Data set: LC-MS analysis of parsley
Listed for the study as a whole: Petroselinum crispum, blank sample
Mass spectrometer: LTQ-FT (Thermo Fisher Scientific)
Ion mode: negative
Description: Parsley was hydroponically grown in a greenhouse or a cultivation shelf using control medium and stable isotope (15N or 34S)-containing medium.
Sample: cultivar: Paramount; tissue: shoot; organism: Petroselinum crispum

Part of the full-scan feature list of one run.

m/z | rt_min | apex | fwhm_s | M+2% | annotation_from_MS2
433.0986 | 31.47 | 3.4e5 | 21 | 2 |
395.1924 | 31.47 | 1.2e5 | 17 | - |
839.3177 | 31.47 | 1.1e5 | 14 | 8 |
409.1716 | 31.51 | 2.4e5 | 21 | - |
476.1490 | 31.74 | 1.4e5 | 32 | - |
329.0880 | 31.89 | 1.2e5 | 32 | - |
411.1506 | 32.01 | 4.7e5 | 28 | 1 |
461.1299 | 32.05 | 1.7e5 | 33 | 2 |
447.1138 | 32.28 | 1.1e6 | 16 | 1 |
301.0566 | 32.28 | 1.8e5 | 19 | 1 |
489.2189 | 32.57 | 1.9e5 | 19 | 2 |
523.2032 | 32.72 | 1.2e5 | 22 | 2 |
365.1454 | 32.85 | 1.7e5 | 17 | 2 |
411.1509 | 32.85 | 1.6e5 | 17 | 2 |
415.1822 | 33.06 | 1.3e5 | 19 | - |
705.2598 | 33.09 | 4.9e5 | 19 | - |
391.1608 | 33.13 | 8.7e5 | 19 | 1 |
359.0984 | 33.29 | 3.3e5 | 26 | 1 |
719.2034 | 33.29 | 1.3e5 | 21 | 6 |
501.1249 | 33.33 | 2.1e5 | 26 | 2 |
423.1504 | 33.65 | 1.0e6 | 26 | 1 |
847.3076 | 33.65 | 1.3e5 | 21 | 9 |
525.2189 | 33.72 | 2.0e5 | 20 | 3 |
393.1768 | 33.94 | 1.1e5 | 18 | - |
533.2451 | 34.06 | 2.1e5 | 19 | 2 |
431.1554 | 34.18 | 1.8e6 | 26 | 1 |
863.3183 | 34.18 | 1.1e5 | 14 | 9 |
477.1613 | 34.22 | 3.4e5 | 21 | 2 |
527.2346 | 34.64 | 3.4e5 | 18 | 2 |
931.4018 | 34.64 | 1.0e5 | 13 | 12 |
405.1767 | 34.68 | 3.3e5 | 20 | 2 |
457.1354 | 34.68 | 1.3e5 | 22 | - |
449.1664 | 34.72 | 4.5e5 | 22 | 2 |
899.3390 | 34.72 | 2.6e5 | 17 | 11 |
1061.3354 | 34.72 | 1.4e5 | 15 | 17 |
611.1611 | 34.83 | 1.1e6 | 23 | 4 |
895.3071 | 34.83 | 6.3e5 | 14 | 8 |
1057.3037 | 34.86 | 4.4e5 | 12 | 14 |
903.2765 | 34.86 | 3.8e5 | 12 | 9 |
459.2087 | 34.91 | 1.5e5 | 16 | - |
653.1758 | 34.91 | 1.4e5 | 16 | 5 |
859.3456 | 34.91 | 1.2e5 | 14 | 13 |
923.3033 | 34.95 | 1.7e5 | 14 | 8 |
965.2774 | 34.99 | 1.6e5 | 22 | 12 |
813.3028 | 35.06 | 6.8e5 | 22 | 8 |
881.3283 | 35.06 | 4.3e5 | 15 | 10 |
445.1349 | 35.10 | 5.1e6 | 27 | 1 |
891.2757 | 35.10 | 4.6e6 | 20 | 9 |
1337.4223 | 35.10 | 1.0e5 | 20 | 29 |
731.2037 | 35.13 | 7.6e5 | 15 | 5 |
285.0619 | 35.17 | 2.1e5 | 33 | - |
793.3127 | 35.20 | 7.8e5 | 13 | 5 |
633.2404 | 35.24 | 1.2e5 | 15 | - |
653.2300 | 35.24 | 1.0e5 | 26 | 6 |
393.1766 | 35.27 | 6.7e5 | 13 | 1 |
367.1612 | 35.27 | 2.7e5 | 15 | - |
413.1667 | 35.27 | 2.5e5 | 15 | - |
449.1668 | 35.31 | 1.2e5 | 17 | - |
481.1931 | 35.31 | 1.0e5 | 28 | - |
539.2348 | 35.34 | 1.1e5 | 13 | - |
299.0773 | 35.53 | 4.0e5 | 7 | 2 |
647.2557 | 35.57 | 1.2e5 | 13 | 10 |
299.0774 | 35.61 | 6.4e5 | 19 | 1 |
599.1614 | 35.64 | 6.9e5 | 15 | 4 |
687.2871 | 35.67 | 1.3e5 | 15 | 7 |
773.2902 | 35.67 | 1.2e5 | 13 | 8 |
433.2082 | 35.74 | 1.8e5 | 17 | - |
417.1035 | 35.78 | 8.2e6 | 27 | 1 |
835.2125 | 35.78 | 4.1e6 | 14 | 7 |
717.1876 | 35.78 | 7.4e5 | 20 | 6 |
1027.2568 | 35.78 | 1.0e5 | 13 | 17 |
741.2452 | 35.82 | 4.8e5 | 16 | 7 |
323.1351 | 35.85 | 3.3e5 | 20 | - |
623.2194 | 35.85 | 3.0e5 | 22 | 4 |
843.2767 | 36.07 | 1.2e5 | 15 | 10 |
609.1465 | 36.11 | 1.4e5 | 15 | - |
595.1666 | 36.18 | 3.4e5 | 14 | 3 |
457.1353 | 36.31 | 1.4e5 | 21 | - |
379.1608 | 36.46 | 1.1e6 | 16 | 1 |
425.1662 | 36.46 | 9.8e5 | 18 | 1 |
503.2347 | 36.46 | 3.0e5 | 18 | 3 |
805.3343 | 36.46 | 1.3e5 | 16 | 11 |
673.2916 | 36.50 | 7.1e5 | 14 | 5 |
293.1243 | 36.50 | 3.5e5 | 18 | - |
863.3762 | 36.50 | 2.0e5 | 14 | 9 |
483.2084 | 36.54 | 3.8e5 | 20 | - |
523.2035 | 36.54 | 1.1e5 | 24 | - |
521.1879 | 36.67 | 1.7e5 | 19 | - |
609.1460 | 36.74 | 9.6e5 | 15 | 4 |
371.0986 | 36.74 | 1.1e5 | 8 | - |
505.1932 | 36.78 | 1.7e5 | 21 | 4 |
639.1571 | 36.78 | 1.3e5 | 15 | - |
935.2461 | 36.81 | 6.4e5 | 13 | 10 |
965.2574 | 36.81 | 2.0e5 | 13 | - |
785.2866 | 36.85 | 1.1e6 | 13 | 8 |
457.1355 | 36.85 | 1.9e5 | 24 | - |
833.3088 | 36.89 | 2.8e5 | 18 | 7 |
783.2354 | 36.89 | 1.3e5 | 18 | 12 |
705.2611 | 36.93 | 3.2e5 | 28 | - |
843.3331 | 36.93 | 2.3e5 | 13 | 13 |
751.2673 | 36.97 | 1.5e5 | 16 | 7 |
977.2905 | 37.00 | 3.2e6 | 20 | 12 |
769.2561 | 37.00 | 4.3e5 | 15 | 7 |
1303.3967 | 37.00 | 1.2e5 | 15 | 27 |
651.1923 | 37.04 | 1.0e7 | 20 | 6 |
325.0929 | 37.04 | 2.4e6 | 24 | - |
809.3089 | 37.04 | 5.5e5 | 17 | 10 |
483.2088 | 37.04 | 3.9e5 | 29 | 3 |
371.0989 | 37.04 | 1.8e5 | 24 | - |
1291.3600 | 37.14 | 1.9e5 | 13 | 23 |
965.2554 | 37.17 | 1.3e6 | 12 | 12 |
811.2780 | 37.17 | 2.3e5 | 12 | 8 |
787.3030 | 37.17 | 1.4e5 | 18 | 7 |
619.2251 | 37.17 | 1.1e5 | 15 | - |
639.1558 | 37.25 | 2.0e6 | 14 | 5 |
685.1611 | 37.25 | 9.5e5 | 12 | 5 |
1279.3216 | 37.25 | 2.3e5 | 10 | 23 |
485.1781 | 37.25 | 2.1e5 | 12 | - |
373.1507 | 37.40 | 2.2e5 | 16 | - |
785.1925 | 37.50 | 3.6e5 | 15 | 7 |
593.1503 | 37.54 | 6.4e6 | 15 | 4 |
1187.3098 | 37.54 | 2.2e5 | 13 | 20 |
1125.3303 | 37.54 | 1.2e5 | 13 | 19 |
1025.3140 | 37.58 | 1.6e5 | 16 | 20 |
1055.3617 | 37.58 | 1.3e5 | 16 | 15 |
531.1722 | 37.62 | 3.2e5 | 22 | 3 |
603.1930 | 37.62 | 1.1e5 | 18 | 7 |
577.1781 | 37.62 | 1.0e5 | 22 | - |
685.1621 | 37.70 | 2.5e5 | 14 | - |
431.1562 | 37.70 | 1.7e5 | 21 | - |
893.3655 | 37.74 | 2.4e5 | 16 | 7 |
547.2609 | 37.81 | 2.8e5 | 10 | 2 |
461.2028 | 37.85 | 5.3e5 | 27 | 2 |
507.2081 | 37.88 | 1.0e6 | 32 | 2 |
909.3605 | 38.04 | 1.9e5 | 17 | 8 |
565.2500 | 38.08 | 1.1e6 | 17 | 3 |
519.2450 | 38.08 | 3.0e5 | 19 | - |
967.4018 | 38.08 | 2.6e5 | 16 | 14 |
401.1450 | 38.11 | 5.2e6 | 18 | 1 |
447.1504 | 38.11 | 4.6e6 | 18 | 1 |
849.3011 | 38.11 | 1.7e6 | 16 | 8 |
269.1035 | 38.11 | 1.0e5 | 18 | - |
757.2558 | 38.15 | 2.9e5 | 17 | 8 |
817.3134 | 38.19 | 1.8e5 | 17 | 8 |
1097.2982 | 38.22 | 9.0e5 | 12 | 17 |
737.2871 | 38.22 | 1.4e5 | 12 | - |
756.2537 | 38.26 | 2.5e5 | 10 | - |
829.2195 | 38.29 | 2.1e5 | 12 | 10 |
354.1020 | 38.29 | 1.1e5 | 12 | - |
695.1450 | 38.32 | 1.9e6 | 14 | 5 |
651.1568 | 38.32 | 3.1e5 | 14 | 5 |
1159.3736 | 38.32 | 1.5e5 | 12 | 18 |
727.2451 | 38.35 | 2.1e5 | 15 | 7 |
509.2241 | 38.38 | 6.9e5 | 18 | 2 |
463.2188 | 38.38 | 3.3e5 | 15 | 2 |
1021.2464 | 38.38 | 1.1e5 | 11 | 12 |
563.2344 | 38.42 | 8.5e5 | 14 | - |
517.2293 | 38.42 | 4.5e5 | 14 | 2 |
789.3182 | 38.45 | 3.7e5 | 14 | 8 |
439.2188 | 38.45 | 3.4e5 | 14 | - |
843.3283 | 38.48 | 5.6e5 | 12 | 7 |
485.2242 | 38.48 | 5.1e5 | 14 | - |
765.3181 | 38.48 | 4.9e5 | 12 | 7 |
459.1511 | 38.52 | 2.3e5 | 18 | - |
785.2508 | 38.52 | 1.1e5 | 14 | - |
325.0930 | 38.59 | 8.5e5 | 32 | 1 |
361.0967 | 38.59 | 1.1e5 | 19 | - |
1051.2561 | 38.75 | 1.2e6 | 15 | 14 |
651.1931 | 38.75 | 5.4e5 | 26 | 5 |
681.1674 | 38.75 | 5.3e5 | 18 | 5 |
1451.3222 | 38.75 | 3.1e5 | 13 | 27 |
519.1148 | 38.75 | 3.0e5 | 18 | 2 |
769.1981 | 38.75 | 1.1e5 | 13 | - |
725.1558 | 38.79 | 6.2e6 | 18 | 6 |
863.2981 | 38.79 | 1.8e5 | 18 | 13 |
759.2718 | 38.84 | 1.5e5 | 14 | 6 |
583.2036 | 38.87 | 4.4e5 | 17 | 3 |
765.3183 | 38.91 | 2.1e5 | 11 | 7 |
791.3342 | 38.91 | 1.1e5 | 11 | 9 |
485.2241 | 38.95 | 3.9e5 | 14 | 2 |
433.2082 | 38.95 | 3.5e5 | 14 | - |
511.2399 | 38.95 | 3.4e5 | 14 | - |
439.2188 | 38.95 | 2.4e5 | 15 | - |
465.2346 | 38.95 | 1.0e5 | 14 | - |
695.1466 | 38.98 | 2.3e5 | 14 | 6 |
431.1926 | 39.01 | 1.3e5 | 21 | - |
363.1663 | 39.03 | 1.2e5 | 17 | - |
591.2872 | 39.06 | 1.4e5 | 13 | - |
799.2069 | 39.09 | 1.7e6 | 13 | 8 |
509.2242 | 39.16 | 3.4e5 | 14 | - |
547.1671 | 39.19 | 1.8e5 | 22 | 3 |
681.1672 | 39.29 | 2.0e5 | 17 | - |
327.1087 | 39.33 | 4.4e5 | 19 | - |
659.2921 | 39.33 | 1.6e5 | 15 | 6 |
769.1978 | 39.33 | 1.5e5 | 11 | 7 |
377.1818 | 39.37 | 3.9e5 | 15 | 1 |
695.1451 | 39.54 | 9.9e5 | 15 | 5 |
917.2024 | 39.54 | 2.1e5 | 13 | 10 |
651.1566 | 39.59 | 3.5e5 | 15 | 5 |
221.0492 | 39.59 | 1.6e5 | 19 | 4 |
1081.3403 | 39.62 | 2.1e5 | 10 | 16 |
607.2433 | 39.68 | 1.7e5 | 14 | 5 |
431.1920 | 39.72 | 1.2e6 | 14 | 1 |
893.4015 | 39.72 | 2.2e5 | 14 | 9 |
629.2451 | 39.72 | 2.0e5 | 14 | 6 |
381.1768 | 39.75 | 2.9e5 | 16 | - |
427.1823 | 39.75 | 2.5e5 | 16 | - |
507.2081 | 39.78 | 1.1e6 | 21 | 2 |
461.2030 | 39.78 | 2.2e5 | 17 | 2 |
531.1357 | 39.81 | 2.5e5 | 21 | 2 |
725.1559 | 39.89 | 4.9e5 | 15 | 6 |
681.1672 | 39.89 | 1.4e5 | 17 | 6 |
523.2035 | 40.00 | 1.7e5 | 33 | - |
427.2187 | 40.03 | 1.8e5 | 14 | - |
695.2187 | 40.10 | 1.8e5 | 19 | 7 |
517.1387 | 40.10 | 1.3e5 | 19 | 4 |
635.3133 | 40.10 | 1.2e5 | 13 | 4 |
505.1928 | 40.14 | 3.2e5 | 19 | - |
725.1560 | 40.25 | 4.6e5 | 15 | 5 |
503.1772 | 40.25 | 3.1e5 | 15 | - |
433.2081 | 40.25 | 2.6e5 | 15 | - |
553.1931 | 40.35 | 1.3e5 | 17 | 5 |
629.2452 | 40.35 | 1.1e5 | 17 | 8 |
509.2236 | 40.39 | 1.1e6 | 14 | 2 |
463.2185 | 40.39 | 5.2e5 | 14 | 2 |
381.1769 | 40.49 | 1.5e5 | 14 | - |
427.1823 | 40.49 | 1.2e5 | 14 | - |
503.1408 | 40.52 | 2.6e5 | 25 | - |
379.1612 | 40.56 | 1.0e5 | 15 | - |
497.2241 | 40.59 | 1.3e5 | 17 | - |
569.2088 | 40.63 | 1.1e5 | 17 | - |
365.1819 | 40.66 | 1.7e5 | 15 | - |
583.2031 | 40.74 | 5.4e5 | 17 | 4 |
549.1827 | 40.77 | 3.0e5 | 15 | 2 |
509.2239 | 40.84 | 6.5e5 | 19 | - |
463.2186 | 40.84 | 3.9e5 | 15 | 2 |
781.1451 | 40.91 | 9.7e5 | 15 | 7 |
433.2081 | 40.91 | 3.1e5 | 15 | - |
361.1506 | 40.94 | 4.1e5 | 9 | 1 |
775.3026 | 41.02 | 1.1e5 | 14 | 11 |
811.1924 | 41.06 | 4.0e5 | 14 | 6 |
369.1558 | 41.06 | 1.3e5 | 18 | - |
811.1561 | 41.29 | 5.3e5 | 17 | 7 |
411.0936 | 41.36 | 1.6e5 | 23 | - |
367.1036 | 41.39 | 1.7e5 | 21 | - |
547.2399 | 41.46 | 1.6e5 | 19 | 3 |
589.1773 | 41.52 | 4.3e5 | 21 | 3 |
827.2611 | 41.56 | 1.7e5 | 12 | 7 |
415.1610 | 41.60 | 5.1e5 | 15 | 1 |
461.1664 | 41.63 | 6.2e5 | 15 | 1 |
463.2188 | 41.70 | 1.2e5 | 16 | - |
507.2080 | 41.76 | 1.4e6 | 16 | 2 |
461.2029 | 41.76 | 6.0e5 | 12 | 1 |
901.3917 | 41.80 | 1.7e5 | 12 | 10 |
439.1822 | 41.86 | 4.8e5 | 16 | 2 |
785.3443 | 41.89 | 1.1e5 | 14 | 8 |
523.2188 | 41.96 | 1.2e5 | 14 | - |
683.2557 | 41.96 | 1.0e5 | 14 | 8 |
391.1610 | 42.00 | 5.4e5 | 16 | 1 |
345.1557 | 42.00 | 2.8e5 | 16 | - |
717.2608 | 42.03 | 1.5e5 | 14 | 8 |
511.2400 | 42.03 | 1.1e5 | 19 | - |
371.0986 | 42.07 | 2.8e5 | 19 | - |
609.1459 | 42.13 | 6.1e5 | 12 | 3 |
517.1559 | 42.24 | 1.2e6 | 25 | - |
509.2239 | 42.28 | 5.8e5 | 13 | 2 |
463.2186 | 42.28 | 4.4e5 | 13 | - |
377.1820 | 42.35 | 1.2e5 | 12 | - |
325.0929 | 42.41 | 1.4e6 | 6 | - |
789.3191 | 42.41 | 2.3e5 | 21 | - |
523.2037 | 42.41 | 1.9e5 | 14 | - |
459.1876 | 42.41 | 1.1e5 | 15 | - |
657.2767 | 42.41 | 1.0e5 | 10 | - |
749.2298 | 42.44 | 2.6e5 | 11 | 7 |
505.1933 | 42.44 | 2.2e5 | 15 | - |
849.3039 | 42.48 | 1.9e5 | 13 | 9 |
597.1826 | 42.52 | 1.3e6 | 15 | 4 |
785.2867 | 42.52 | 1.2e6 | 13 | 3 |
779.3346 | 42.52 | 1.7e5 | 13 | 9 |
741.2618 | 42.52 | 1.0e5 | 29 | - |
923.2826 | 42.55 | 1.3e6 | 13 | 11 |
651.1772 | 42.59 | 1.2e5 | 23 | - |
743.2761 | 42.63 | 2.3e6 | 16 | 6 |
915.2792 | 42.63 | 2.8e5 | 16 | 11 |
589.1782 | 42.63 | 1.0e5 | 18 | - |
651.1924 | 42.67 | 1.7e7 | 20 | 7 |
325.0929 | 42.67 | 9.6e6 | 20 | - |
787.3034 | 42.71 | 4.4e5 | 33 | 8 |
769.2204 | 42.71 | 1.5e5 | 18 | - |
977.2946 | 42.71 | 1.5e5 | 18 | 14 |
841.2416 | 42.71 | 1.1e5 | 16 | - |
797.2883 | 42.74 | 1.6e5 | 18 | - |
799.3044 | 42.74 | 1.2e5 | 18 | 13 |
933.2311 | 42.78 | 2.9e5 | 12 | 14 |
780.2726 | 42.78 | 1.9e5 | 14 | 10 |
607.1314 | 42.82 | 1.9e5 | 15 | - |
829.3490 | 42.86 | 9.4e5 | 10 | 8 |
737.1937 | 42.86 | 4.1e5 | 19 | 6 |
791.3350 | 42.86 | 1.4e5 | 11 | 9 |
915.3501 | 42.92 | 2.5e5 | 12 | 11 |
503.2503 | 42.92 | 2.0e5 | 12 | - |
549.2553 | 42.95 | 8.1e5 | 14 | 2 |
593.2091 | 42.95 | 1.3e5 | 18 | - |
411.0935 | 42.98 | 4.9e5 | 26 | 2 |
367.1037 | 42.98 | 3.2e5 | 28 | - |
823.1937 | 43.02 | 2.3e5 | 15 | 8 |
371.1351 | 43.02 | 1.3e5 | 16 | - |
533.2640 | 43.02 | 1.0e5 | 14 | - |
545.1518 | 43.05 | 1.6e5 | 22 | - |
681.1308 | 43.12 | 1.2e5 | 20 | 8 |
874.3065 | 43.12 | 1.1e5 | 26 | - |
511.2397 | 43.15 | 6.5e5 | 14 | 2 |
465.2344 | 43.15 | 2.8e5 | 14 | 2 |
877.3343 | 43.15 | 2.2e5 | 14 | 10 |
873.3029 | 43.21 | 2.9e5 | 24 | - |
725.1932 | 43.21 | 1.9e5 | 20 | 8 |
1009.4487 | 43.21 | 1.8e5 | 12 | - |
959.3391 | 43.21 | 1.1e5 | 14 | 17 |
1013.4807 | 43.21 | 1.0e5 | 12 | 16 |
507.2082 | 43.25 | 8.9e5 | 32 | 2 |
547.2394 | 43.25 | 8.4e5 | 16 | 2 |
461.2030 | 43.25 | 4.5e5 | 28 | 2 |
579.1359 | 43.36 | 2.0e5 | 14 | 5 |
587.1984 | 43.39 | 2.5e5 | 14 | 4 |
609.1463 | 43.42 | 2.3e5 | 14 | 6 |
589.1771 | 43.48 | 8.1e5 | 17 | - |
549.2555 | 43.48 | 4.9e5 | 13 | 3 |
385.1143 | 43.48 | 2.4e5 | 19 | - |
761.2511 | 43.48 | 1.9e5 | 17 | 7 |
591.1932 | 43.48 | 1.4e5 | 26 | - |
1109.3720 | 43.48 | 1.3e5 | 13 | 21 |
565.1922 | 43.52 | 1.5e6 | 15 | 3 |
503.2503 | 43.52 | 1.2e5 | 13 | - |
732.2143 | 43.55 | 1.1e5 | 11 | - |
859.4186 | 43.58 | 1.0e5 | 45 | 12 |
641.3027 | 43.61 | 3.4e5 | 14 | 6 |
501.2376 | 43.67 | 2.1e5 | 14 | 3 |
643.2245 | 43.67 | 1.0e5 | 14 | 6 |
567.2086 | 43.71 | 1.1e5 | 18 | - |
839.3355 | 43.75 | 1.1e5 | 13 | 9 |
469.1349 | 43.78 | 1.4e6 | 21 | 1 |
939.2772 | 43.78 | 2.2e5 | 17 | 16 |
397.2083 | 43.78 | 1.2e5 | 17 | - |
577.2901 | 43.82 | 1.7e5 | 13 | - |
609.1464 | 43.89 | 1.4e5 | 17 | 6 |
741.1874 | 43.96 | 2.6e5 | 13 | 7 |
695.1823 | 43.96 | 2.1e5 | 13 | 5 |
473.1667 | 44.10 | 1.4e5 | 13 | - |
573.1828 | 44.13 | 1.6e5 | 13 | - |
613.2141 | 44.17 | 1.0e5 | 15 | - |
547.2394 | 44.21 | 7.9e5 | 15 | 2 |
619.1881 | 44.21 | 1.1e5 | 15 | 6 |
857.3453 | 44.25 | 1.2e5 | 11 | 9 |
497.1665 | 44.28 | 4.0e5 | 16 | 1 |
565.1929 | 44.28 | 1.5e5 | 15 | 4 |
311.1139 | 44.36 | 1.1e5 | 19 | - |
465.2708 | 44.42 | 2.8e5 | 12 | - |
545.2639 | 44.46 | 1.3e5 | 14 | - |
579.1355 | 44.49 | 4.4e5 | 12 | 3 | C26H27O15-
621.3160 | 44.52 | 1.4e5 | 13 | - |
431.1559 | 44.60 | 4.7e5 | 13 | 1 |
347.1172 | 44.68 | 1.8e5 | 24 | - |
441.2344 | 44.83 | 1.2e5 | 18 | - |
373.1871 | 44.83 | 1.2e5 | 19 | - |
675.1768 | 44.86 | 9.1e5 | 15 | 5 |
785.1923 | 44.94 | 7.3e5 | 14 | 9 |
815.2036 | 44.94 | 2.3e5 | 13 | 9 |
678.1501 | 44.97 | 1.0e5 | 16 | - |
509.2244 | 45.00 | 1.5e5 | 16 | 2 |
603.1570 | 45.03 | 1.1e5 | 18 | - |
463.1825 | 45.07 | 1.9e5 | 15 | - |
687.2139 | 45.07 | 1.6e5 | 15 | - |
921.4341 | 45.07 | 1.6e5 | 13 | 15 |
549.2548 | 45.10 | 2.0e6 | 13 | 2 |
503.2497 | 45.10 | 8.6e5 | 13 | 2 |
967.4380 | 45.10 | 1.2e5 | 11 | 12 |
615.1932 | 45.13 | 2.0e5 | 21 | 5 |
811.1932 | 45.16 | 3.8e5 | 33 | 9 |
503.1775 | 45.16 | 1.5e5 | 13 | - |
457.1719 | 45.19 | 1.2e5 | 13 | - |
629.1725 | 45.22 | 1.0e5 | 15 | - |
431.0986 | 45.29 | 2.1e5 | 13 | - |
845.2138 | 45.32 | 2.3e5 | 21 | 10 |
487.1824 | 45.32 | 2.0e5 | 15 | - |
815.2029 | 45.35 | 6.2e5 | 19 | 10 |
395.1925 | 45.35 | 3.3e5 | 13 | - |
779.2331 | 45.35 | 2.6e5 | 15 | 6 |
441.1979 | 45.35 | 2.2e5 | 13 | 3 |
565.1564 | 45.38 | 2.5e5 | 15 | - |
693.1296 | 45.44 | 1.0e6 | 12 | 6 |
547.1671 | 45.44 | 2.2e5 | 12 | - |
649.1411 | 45.44 | 1.4e5 | 14 | 6 |
501.1617 | 45.44 | 1.2e5 | 14 | - |
387.1663 | 45.58 | 7.3e5 | 15 | - |
863.3187 | 45.58 | 6.3e5 | 12 | 9 |
433.1722 | 45.58 | 1.5e5 | 17 | - |
431.1565 | 45.58 | 1.0e5 | 21 | - |
843.2551 | 45.64 | 2.7e6 | 13 | 8 |
411.0936 | 45.64 | 1.5e6 | 19 | - |
695.1473 | 45.64 | 1.7e5 | 15 | - |
